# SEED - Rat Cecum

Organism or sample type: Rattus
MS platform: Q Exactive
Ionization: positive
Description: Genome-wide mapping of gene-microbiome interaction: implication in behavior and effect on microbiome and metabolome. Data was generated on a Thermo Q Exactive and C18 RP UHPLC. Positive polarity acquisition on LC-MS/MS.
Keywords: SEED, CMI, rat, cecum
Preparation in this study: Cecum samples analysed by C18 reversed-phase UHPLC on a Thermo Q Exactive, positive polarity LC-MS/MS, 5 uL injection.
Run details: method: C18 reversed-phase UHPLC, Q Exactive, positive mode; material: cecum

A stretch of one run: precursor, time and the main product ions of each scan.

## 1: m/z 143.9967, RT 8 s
<pre>
1) 84.960 999
2) 122.019 470
3) 120.023 405
4) 102.970 126
5) 97.008 120
6) 121.966 80
7) 120.981 52
8) 78.997 42
9) 102.013 42
</pre>

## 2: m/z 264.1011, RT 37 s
<pre>
1) 182.129 999
2) 264.101 479
3) 164.072 110
4) 257.267 55
5) 233.757 49
</pre>

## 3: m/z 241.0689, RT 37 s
<pre>
1) 224.090 999
2) 153.052 810
3) 84.081 657
4) 171.178 527
5) 101.060 491
</pre>

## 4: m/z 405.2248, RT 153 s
<pre>
1) 405.224 999
2) 387.216 121
3) 161.913 45
4) 70.065 38
5) 78.036 28
</pre>

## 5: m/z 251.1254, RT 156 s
<pre>
1) 251.125 999
2) 203.237 24
3) 142.070 23
4) 131.017 22
5) 55.893 21
</pre>

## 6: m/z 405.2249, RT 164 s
<pre>
1) 405.224 999
2) 387.215 117
3) 84.081 26
4) 137.852 21
</pre>

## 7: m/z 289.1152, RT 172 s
<pre>
1) 289.115 999
2) 90.977 257
3) 74.877 47
</pre>

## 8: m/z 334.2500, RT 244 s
<pre>
1) 315.225 999
2) 159.117 766
3) 102.957 659
4) 86.984 608
5) 167.862 601
6) 81.070 583
</pre>

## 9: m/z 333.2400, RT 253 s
<pre>
1) 333.242 999
2) 135.117 121
3) 107.086 102
4) 315.229 98
5) 161.132 91
6) 149.132 90
7) 147.117 85
8) 121.101 79
9) 93.070 71
10) 229.196 70
11) 279.212 68
12) 235.840 62
13) 105.917 62
</pre>

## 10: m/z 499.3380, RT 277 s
<pre>
1) 499.339 999
2) 142.026 159
3) 169.558 13
4) 212.610 12
5) 66.894 10
</pre>

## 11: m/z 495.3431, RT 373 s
<pre>
1) 495.344 999
2) 184.073 398
3) 104.107 290
4) 475.920 78
5) 86.096 66
</pre>

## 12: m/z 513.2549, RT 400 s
<pre>
1) 198.974 999
2) 421.207 724
3) 513.255 198
4) 347.726 61
</pre>

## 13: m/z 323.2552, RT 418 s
<pre>
1) 62.060 999
2) 323.256 717
3) 149.231 72
4) 95.085 69
5) 87.524 63
6) 184.279 62
7) 55.355 55
8) 112.417 54
9) 56.846 53
10) 65.519 48
</pre>

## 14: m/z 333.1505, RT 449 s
<pre>
1) 333.151 999
2) 331.135 230
3) 72.938 62
4) 95.085 61
5) 87.098 57
</pre>

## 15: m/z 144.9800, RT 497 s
<pre>
1) 121.966 999
2) 62.929 190
3) 103.955 129
4) 144.982 45
</pre>

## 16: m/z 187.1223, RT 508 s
<pre>
1) 187.122 999
2) 88.021 128
3) 122.964 78
4) 178.781 16
</pre>

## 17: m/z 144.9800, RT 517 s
<pre>
1) 121.966 999
2) 62.929 189
3) 103.955 120
4) 144.982 51
</pre>

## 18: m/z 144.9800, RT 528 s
<pre>
1) 121.966 999
2) 62.929 186
3) 103.956 136
4) 144.982 39
</pre>

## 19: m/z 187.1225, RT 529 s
<pre>
1) 187.123 999
2) 88.022 87
3) 122.964 62
4) 145.980 12
5) 76.954 9
</pre>

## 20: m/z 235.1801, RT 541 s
<pre>
1) 235.181 999
2) 176.143 104
</pre>

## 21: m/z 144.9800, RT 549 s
<pre>
1) 121.966 999
2) 62.929 209
3) 103.955 150
4) 144.982 42
</pre>

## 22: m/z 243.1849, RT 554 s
<pre>
1) 243.185 999
2) 184.888 40
3) 106.847 36
4) 219.894 34
</pre>

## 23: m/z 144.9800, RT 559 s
<pre>
1) 121.966 999
2) 62.929 188
3) 103.955 115
4) 144.982 42
</pre>

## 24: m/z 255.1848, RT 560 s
<pre>
1) 255.186 999
2) 175.192 51
3) 99.963 51
4) 210.912 49
5) 107.928 45
</pre>

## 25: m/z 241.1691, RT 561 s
<pre>
1) 241.170 999
2) 218.179 37
</pre>

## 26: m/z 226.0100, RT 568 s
<pre>
1) 222.950 999
2) 69.070 981
3) 67.046 894
4) 57.945 881
</pre>

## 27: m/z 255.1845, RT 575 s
<pre>
1) 255.185 999
2) 222.928 62
3) 247.000 51
</pre>

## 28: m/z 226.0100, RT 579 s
<pre>
1) 91.055 999
2) 161.969 936
3) 149.903 869
</pre>

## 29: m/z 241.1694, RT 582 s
<pre>
1) 241.170 999
2) 169.892 53
3) 73.074 45
</pre>

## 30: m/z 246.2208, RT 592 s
<pre>
1) 246.222 999
2) 125.459 70
3) 131.559 63
4) 169.569 58
5) 186.309 57
6) 67.371 54
7) 94.369 53
8) 82.652 52
9) 58.617 51
10) 75.340 50
11) 70.770 49
12) 52.008 49
</pre>

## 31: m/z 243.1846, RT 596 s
<pre>
1) 243.185 999
2) 133.974 73
3) 110.042 57
4) 178.924 56
</pre>

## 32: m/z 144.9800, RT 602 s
<pre>
1) 121.966 999
2) 62.929 172
3) 103.955 135
4) 144.982 52
</pre>

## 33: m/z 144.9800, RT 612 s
<pre>
1) 121.966 999
2) 62.929 186
3) 103.955 112
4) 144.982 36
</pre>

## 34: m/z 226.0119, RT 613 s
<pre>
1) 71.976 999
2) 68.009 975
</pre>

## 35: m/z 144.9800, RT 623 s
<pre>
1) 121.966 999
2) 62.929 190
3) 103.955 152
4) 144.982 38
</pre>

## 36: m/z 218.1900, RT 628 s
<pre>
1) 218.190 999
2) 61.016 38
</pre>

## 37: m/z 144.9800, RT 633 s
<pre>
1) 121.966 999
2) 62.929 184
3) 103.955 118
4) 144.982 55
</pre>

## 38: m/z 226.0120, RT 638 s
<pre>
1) 168.972 999
</pre>

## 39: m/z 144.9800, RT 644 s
<pre>
1) 121.966 999
2) 62.929 170
3) 103.956 125
4) 120.965 39
</pre>

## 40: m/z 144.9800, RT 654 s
<pre>
1) 121.966 999
2) 62.929 185
3) 103.955 141
</pre>

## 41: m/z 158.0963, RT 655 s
<pre>
1) 158.096 999
2) 90.977 220
3) 102.091 46
4) 98.071 29
</pre>

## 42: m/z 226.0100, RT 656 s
<pre>
1) 90.976 999
2) 72.011 709
3) 112.931 705
</pre>

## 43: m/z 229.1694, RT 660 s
<pre>
1) 229.169 999
2) 152.189 29
3) 62.069 21
</pre>

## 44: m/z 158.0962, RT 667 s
<pre>
1) 158.096 999
2) 90.977 296
3) 102.091 57
4) 117.959 33
5) 102.001 23
</pre>

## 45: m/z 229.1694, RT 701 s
<pre>
1) 229.170 999
2) 211.126 26
</pre>

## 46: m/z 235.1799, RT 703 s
<pre>
1) 235.180 999
2) 176.143 158
</pre>

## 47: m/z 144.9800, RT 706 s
<pre>
1) 121.966 999
2) 62.929 211
3) 103.955 127
4) 144.982 37
</pre>

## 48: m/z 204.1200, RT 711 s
<pre>
1) 113.964 999
2) 131.974 339
3) 112.967 128
4) 154.990 83
5) 72.937 66
6) 130.977 33
</pre>
